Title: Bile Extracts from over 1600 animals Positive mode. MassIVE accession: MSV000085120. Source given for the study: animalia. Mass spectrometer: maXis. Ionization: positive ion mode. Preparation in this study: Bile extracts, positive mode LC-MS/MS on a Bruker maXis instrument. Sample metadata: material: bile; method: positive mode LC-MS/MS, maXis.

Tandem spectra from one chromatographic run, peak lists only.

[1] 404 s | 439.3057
strong (>30%): 439.303
medium (5-30%): 437.298
weak (<5%): 105.073 171.073 175.092 179.136 301.197 367.180 371.190

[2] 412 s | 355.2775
strong (>30%): 184.073 264.270 265.267 355.278
medium (5-30%): 96.074 104.105 109.093 119.046 125.004 127.000 161.112 184.046 185.037 185.077 195.197 208.203 266.273 275.198

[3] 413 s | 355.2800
strong (>30%): 184.074 264.268 265.268 355.281
medium (5-30%): 98.949 98.980 119.049 125.004 125.995 131.082 135.122 142.940 151.080 173.083 185.079 186.083 204.893 257.268 266.269 303.164 315.268 353.172 353.206 353.369

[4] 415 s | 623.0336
strong (>30%): 477.990 540.007 558.019 623.032
medium (5-30%): 245.929 287.945 289.940 291.940 329.954 331.957 333.953 351.955 352.948 353.952 373.968 393.973 413.978 415.974 455.982 457.986 475.994 478.999 541.006
weak (<5%): 204.974 269.940 290.922 309.954 371.961 394.962 411.979 415.909 416.961 476.993 494.005 559.025 602.021

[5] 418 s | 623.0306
strong (>30%): 477.986 540.007 558.013 623.032
medium (5-30%): 269.937 290.925 309.951 311.939 331.956 351.951 352.939 353.953 393.969 395.958 413.973 415.972 455.988 457.993 475.992 541.008 557.948
weak (<5%): 247.933 270.974 289.944 308.937 329.955 333.944 354.936 373.951 391.961 391.982 393.900 411.980 477.006 496.011 559.023

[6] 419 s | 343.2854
strong (>30%): 184.074 264.269
medium (5-30%): 121.105 125.004 135.111 147.120 250.247 259.205 265.271 277.214 323.251
weak (<5%): 95.085 96.080 105.069 107.073 111.078 127.095 145.106 149.134 151.115 160.122 165.127 166.154 185.071 193.155 203.098 213.170 218.085 231.191 241.193 248.889 251.262 256.258 277.188 278.205 327.058

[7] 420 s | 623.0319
strong (>30%): 477.987 540.004 558.016 623.035
medium (5-30%): 287.948 289.925 290.925 291.946 309.954 331.954 333.948 351.962 352.953 353.970 373.967 391.968 393.970 395.957 413.965 415.976 455.982 457.979 475.991 478.973 541.005
weak (<5%): 204.981 245.933 268.988 269.941 288.935 331.922 354.945 371.977 411.984 416.957 557.947

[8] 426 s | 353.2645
strong (>30%): 184.074 264.267
medium (5-30%): 125.001 265.270
weak (<5%): 95.086 185.072 256.264 264.213 266.281

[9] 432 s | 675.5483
strong (>30%): 184.076 349.269 350.270
medium (5-30%): 200.955 349.055
weak (<5%): 184.022 185.074 346.241 347.255 349.017 350.223

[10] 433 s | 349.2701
strong (>30%): 184.075 264.271
medium (5-30%): 97.106 109.104 125.000 184.005
weak (<5%): 163.150 175.058 187.103 256.256

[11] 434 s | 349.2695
strong (>30%): 184.072 264.269
medium (5-30%): 124.995 163.153 264.228 265.273
weak (<5%): 149.101

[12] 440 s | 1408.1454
strong (>30%): 184.074 703.579
medium (5-30%): 185.073 704.571 705.535 705.594 706.595 707.596 725.556 726.555 727.565 728.587 888.645
weak (<5%): 210.143 367.148 666.487 669.488 725.440 727.398

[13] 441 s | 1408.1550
strong (>30%): 184.074
medium (5-30%): 185.075 703.541 703.584 704.598 705.590 706.593 725.552 726.531 727.563
weak (<5%): 183.971 198.093 280.084 668.479 668.524 669.468 704.477 704.542 705.335 707.603 725.478 728.422 728.529 728.574 857.735 888.661 890.119

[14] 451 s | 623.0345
strong (>30%): 455.985 477.990 540.004 623.033
medium (5-30%): 269.938 274.927 289.940 309.955 311.947 331.957 334.937 349.964 351.953 352.944 393.970 395.968 413.972 415.957 416.982 457.990 475.980 478.977 541.011 558.020 559.013
weak (<5%): 125.991 287.952 290.013 290.929 291.921 291.939 329.960 373.976 416.952 496.002 557.851

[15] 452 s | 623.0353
strong (>30%): 477.982 540.001 558.017
medium (5-30%): 243.935 287.950 289.947 290.915 291.929 331.953 351.956 353.959 354.939 393.973 395.963 413.976 415.957 415.974 455.978 457.987 475.950 475.993 477.934 539.862 540.964 541.011 559.023
weak (<5%): 247.940 274.915 309.953 311.945 329.949 350.955 352.956 373.954 391.966 393.907

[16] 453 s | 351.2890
strong (>30%): 184.073
medium (5-30%): 125.002 264.267
weak (<5%): 98.984 185.072 256.258 265.270 266.276

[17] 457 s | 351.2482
strong (>30%): 184.073
medium (5-30%): 125.000 185.077 264.269
weak (<5%): 98.986 256.262 265.272 266.287

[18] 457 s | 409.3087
strong (>30%): 284.174 285.181 409.309
medium (5-30%): 97.066 129.073 155.089 157.103 169.100 171.116 173.098 183.115 184.073 195.120 201.128 202.132 209.125 213.127 225.127 227.146 228.149 229.159 230.128 240.144 250.160 257.149 258.161 266.165 267.174 269.158 283.167 284.122 365.273
weak (<5%): 211.121 215.144 351.255 391.279

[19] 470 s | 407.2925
strong (>30%): 183.117 227.143 255.140 365.282 407.292
medium (5-30%): 137.135 157.099 159.081 169.099 171.085 171.122 173.099 184.077 184.120 185.132 189.133 201.126 209.132 210.141 211.111 225.128 226.134 228.150 239.135 254.165 256.141 265.154 267.137 268.110 268.184 282.159 283.169 366.282
weak (<5%): 185.100 241.155 365.220

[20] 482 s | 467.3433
strong (>30%): 467.347
medium (5-30%): 184.069 465.268 465.329
weak (<5%): 252.875

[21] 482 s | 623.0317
strong (>30%): 477.988 540.007 623.028
medium (5-30%): 267.935 272.934 287.947 290.924 291.935 311.950 331.950 351.951 391.960 393.963 394.979 413.969 415.978 416.974 455.980 475.992 478.982 541.011 558.015
weak (<5%): 158.965 204.974 226.952 248.914 269.937 274.932 291.902 316.945 333.944 336.945 455.885 539.910 602.019 621.342

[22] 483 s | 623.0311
strong (>30%): 393.967 455.988 475.994 477.985 540.008 558.012 623.032
medium (5-30%): 125.995 186.968 200.953 204.975 247.934 267.944 269.935 285.951 289.943 290.917 331.951 333.949 351.962 353.965 354.944 371.960 373.963 393.913 394.971 395.962 413.936 413.981 414.952 415.971 416.962 433.976 457.984 539.918 541.014

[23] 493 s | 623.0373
strong (>30%): 475.998 477.986 540.005
medium (5-30%): 158.960 216.917 226.949 246.919 254.930 287.955 289.933 290.012 291.938 331.954 333.957 349.944 351.962 352.037 352.935 353.954 371.964 391.968 393.919 393.967 413.969 413.993 415.968 416.955 455.984 457.986 475.960 478.998 541.008 557.958 558.019 620.493 621.483

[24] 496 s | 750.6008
strong (>30%): 413.266
medium (5-30%): 184.071 200.954 226.942 301.131 414.268 415.323
weak (<5%): 146.985 158.956 174.952 185.077 190.018 206.909 216.921 272.034 300.772 325.958 360.317 415.271 420.801 498.204 570.515

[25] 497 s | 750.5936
strong (>30%): 184.074 413.259
medium (5-30%): 158.970 185.078 200.952 207.142 216.917 217.081 226.953 301.143 342.882 413.153 413.187 414.272 415.261 415.315 420.891 421.135 462.729 511.208 549.522 570.516 668.513

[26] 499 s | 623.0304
strong (>30%): 477.992 540.009 558.022 623.032
medium (5-30%): 128.957 158.964 168.008 191.960 226.956 245.941 269.941 270.979 285.948 289.941 290.930 291.943 292.926 307.261 331.954 333.951 353.960 393.972 395.971 413.981 414.963 415.954 455.984 457.968 475.997 478.984 539.883 539.927 540.964 541.013 557.964 602.021

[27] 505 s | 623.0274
strong (>30%): 477.984 540.008 558.025 623.032
medium (5-30%): 125.984 158.971 186.968 200.952 216.925 226.947 266.925 274.926 287.942 289.946 290.927 291.940 331.957 351.933 351.966 352.938 353.955 373.953 393.970 413.978 415.979 416.958 455.992 475.989 477.932 478.986 539.875 539.918 541.013 557.940 559.000 602.036

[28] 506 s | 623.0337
strong (>30%): 475.996 477.990 540.006 558.016
medium (5-30%): 125.989 200.953 216.926 226.952 248.922 269.936 274.938 287.935 289.942 290.927 291.936 329.969 331.957 340.364 351.969 353.956 354.943 365.234 393.970 411.946 413.982 415.976 416.965 455.962 455.988 457.972 478.979 539.921 541.008 621.463
weak (<5%): 267.943 336.927

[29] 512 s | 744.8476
strong (>30%): 200.952 336.927
medium (5-30%): 142.935 158.969 164.922 184.073 200.897 226.951 232.926 244.953 254.941 268.940 270.942 270.978 321.243 336.856 339.061 404.913 472.846 540.886 558.526 560.491 682.480
weak (<5%): 518.811

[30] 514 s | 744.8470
strong (>30%): 200.955
medium (5-30%): 158.965 175.017 184.075 226.951 336.842 336.921 378.927 404.832 404.908
weak (<5%): 96.000 184.142 185.065 201.949 202.952 206.900 238.062 242.933 338.856 370.882 407.343 472.832 559.527

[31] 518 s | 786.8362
strong (>30%): 184.074 200.953 310.928
medium (5-30%): 158.964 174.957 185.073 226.952 242.941 244.971 352.935 378.916
weak (<5%): 147.988 168.009 200.921 231.196 294.935 310.014 311.937 336.915 336.941 348.902 362.859 405.172 446.714 446.796 446.903 481.117 494.835 516.786 524.825 624.879 669.514

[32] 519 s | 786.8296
strong (>30%): 184.075 200.953
medium (5-30%): 174.956 216.917 226.947 242.937 244.979 252.877 310.930 315.003 336.921 378.888 378.916 380.954 446.799 446.898 582.878 666.480
weak (<5%): 142.925 158.966 183.992 184.014 185.077 227.955 270.970 285.100 308.943 310.994 311.947 326.899 370.877 504.856 514.881 539.283 544.522

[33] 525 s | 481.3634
strong (>30%): 481.362
medium (5-30%): 175.042 222.206 256.249 256.306 444.330 478.333
weak (<5%): 184.886

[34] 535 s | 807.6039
strong (>30%): 415.294 416.299
medium (5-30%): 226.947 417.304 433.307 434.307
weak (<5%): 158.961 184.067 200.952 336.911 417.266 435.316 456.318

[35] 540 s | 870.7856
strong (>30%): 158.966 200.953 226.954
medium (5-30%): 227.950 232.088 270.977 282.264 294.934 310.922 326.895 328.890 328.956 336.931 362.891 362.934 368.890 378.907 394.861 396.815 404.901 430.912 430.948 432.904 448.234 472.882 472.913 514.881 524.838 540.883 556.747

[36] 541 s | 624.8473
strong (>30%): 622.030
medium (5-30%): 158.965 200.954 216.926 226.951 413.978 475.997 477.986 540.008 558.024 621.917 623.039
weak (<5%): 159.977 190.973 218.923 250.228 266.867 274.930 284.900 294.854 309.955 311.286 331.923 331.961 340.334 341.366 352.787 393.957 415.949 415.984 455.979 456.996 467.820 557.982 606.440 621.861

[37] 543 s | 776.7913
strong (>30%): 200.953
medium (5-30%): 158.968 174.943 185.883 201.911 216.914 218.921 226.952 232.914 242.940 302.931 310.929 311.931 326.893 335.206 336.924 352.906 353.823 364.949 368.884 404.916 436.882 437.904 446.919 574.860
weak (<5%): 201.952 234.901 370.888

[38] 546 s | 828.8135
strong (>30%): 216.923 226.951 352.905
medium (5-30%): 158.967 200.952 218.922 284.924 294.925 352.803 362.925 420.896 488.852
weak (<5%): 173.140 184.079 226.897 227.947 232.905 248.138 284.819 284.982 336.932 354.892 362.842 406.917 421.826 430.913 614.845

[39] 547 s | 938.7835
strong (>30%): 200.954 226.951
medium (5-30%): 135.003 158.963 216.919 227.949 258.898 268.943 270.942 294.950 324.880 326.899 336.924 337.851 362.928 404.926 420.890 430.907 461.203 462.854 464.903 472.876 530.870

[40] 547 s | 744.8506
strong (>30%): 200.954
medium (5-30%): 201.963 226.951 336.929 404.914
weak (<5%): 117.961 135.003 158.952 158.966 184.079 202.997 216.904 216.923 231.069 268.940 270.007 270.968 294.955 336.840 352.907 378.920 393.228 404.793 406.951 430.876 430.924 472.890 514.911 675.502
